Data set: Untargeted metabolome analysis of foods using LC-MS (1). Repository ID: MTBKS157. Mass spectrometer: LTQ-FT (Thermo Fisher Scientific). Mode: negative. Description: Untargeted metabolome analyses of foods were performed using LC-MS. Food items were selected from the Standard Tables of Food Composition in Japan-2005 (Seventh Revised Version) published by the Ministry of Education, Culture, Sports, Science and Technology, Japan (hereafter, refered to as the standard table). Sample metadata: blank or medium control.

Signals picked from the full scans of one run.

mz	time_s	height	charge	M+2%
676.108	5611	2.2e3	1	25
554.136	5611	2.0e3	-	-
424.968	5611	2.0e3	-	-
394.613	5611	1.9e3	-	-
817.442	5611	1.6e3	-	-
782.454	5611	1.6e3	-	-
460.382	5611	1.4e3	-	-
819.438	5611	1.4e3	-	-
373.045	5611	1.2e3	-	-
548.146	5611	1.2e3	-	-
788.457	5611	1.1e3	-	-
484.128	5611	1.1e3	-	-
826.433	5611	1.0e3	-	-
790.491	5611	1.0e3	-	-
858.437	5611	9.8e2	-	-
894.399	5611	8.8e2	-	-
812.452	5611	8.0e2	-	-
368.305	5611	8.0e2	-	-
314.242	5611	7.9e2	-	-
957.133	5611	7.5e2	-	-
1088.797	5614	2.3e3	1	-
862.408	5614	2.3e3	1	-
841.133	5614	1.6e3	-	-
479.852	5614	1.6e3	-	-
797.477	5614	1.2e3	-	-
582.131	5614	1.2e3	-	-
488.136	5614	1.1e3	-	-
804.470	5614	1.0e3	-	-
764.467	5614	1.0e3	-	-
592.142	5614	9.5e2	-	-
313.079	5614	8.8e2	-	-
737.978	5614	8.2e2	-	-
814.423	5614	8.2e2	-	-
451.073	5614	8.1e2	-	-
789.245	5617	2.3e3	-	-
552.475	5617	2.0e3	-	-
331.249	5617	1.5e3	-	-
371.226	5620	1.3e3	-	-
516.162	5620	9.6e2	-	-
488.141	5620	9.6e2	-	-
424.989	5620	9.1e2	-	-
620.181	5623	2.4e3	-	-
524.194	5623	2.3e3	-	-
424.976	5623	1.9e3	-	-
506.107	5623	1.9e3	-	-
564.121	5623	1.7e3	-	-
780.463	5623	1.7e3	-	-
596.111	5623	1.6e3	-	-
846.457	5623	1.4e3	-	-
802.441	5623	1.3e3	-	-
812.408	5623	1.3e3	1	-
470.148	5623	1.2e3	-	-
486.143	5623	1.2e3	-	-
808.456	5623	1.2e3	-	-
500.123	5623	1.1e3	-	-
566.118	5623	1.1e3	-	-
783.458	5623	1.0e3	-	-
219.846	5623	9.9e2	-	-
570.086	5623	9.8e2	-	-
795.445	5623	8.3e2	-	-
953.740	5623	8.1e2	-	-
536.125	5623	7.5e2	-	-
500.159	5623	7.2e2	-	-
854.453	5623	7.1e2	-	-
468.132	5623	7.1e2	-	-
598.108	5626	1.3e3	-	-
518.091	5626	1.1e3	-	-
502.120	5626	9.3e2	-	-
834.410	5626	7.8e2	-	-
846.415	5626	7.3e2	1	-
789.180	5629	2.2e3	-	-
424.951	5629	1.5e3	-	-
613.843	5632	2.6e3	-	-
831.421	5632	2.3e3	-	-
524.117	5632	2.2e3	-	-
504.110	5632	1.7e3	-	-
553.143	5632	1.6e3	-	-
833.418	5632	1.4e3	-	-
394.617	5632	1.3e3	-	-
460.385	5632	1.1e3	-	-
551.139	5632	1.1e3	-	-
644.246	5632	9.6e2	-	-
472.145	5632	9.5e2	-	-
610.153	5632	9.0e2	-	-
560.134	5632	7.2e2	-	-
493.131	5635	2.3e3	-	-
551.146	5635	2.0e3	-	-
794.442	5635	2.0e3	-	-
424.967	5635	1.7e3	-	-
845.463	5635	1.6e3	-	-
460.377	5635	1.3e3	-	-
570.105	5635	1.2e3	-	-
850.426	5635	1.2e3	-	-
1104.882	5635	1.1e3	-	-
814.404	5635	1.1e3	-	-
602.171	5635	8.4e2	-	-
533.135	5635	8.2e2	-	-
845.401	5635	7.9e2	-	-
1381.079	5638	1.7e3	-	-
424.963	5641	1.2e3	-	-
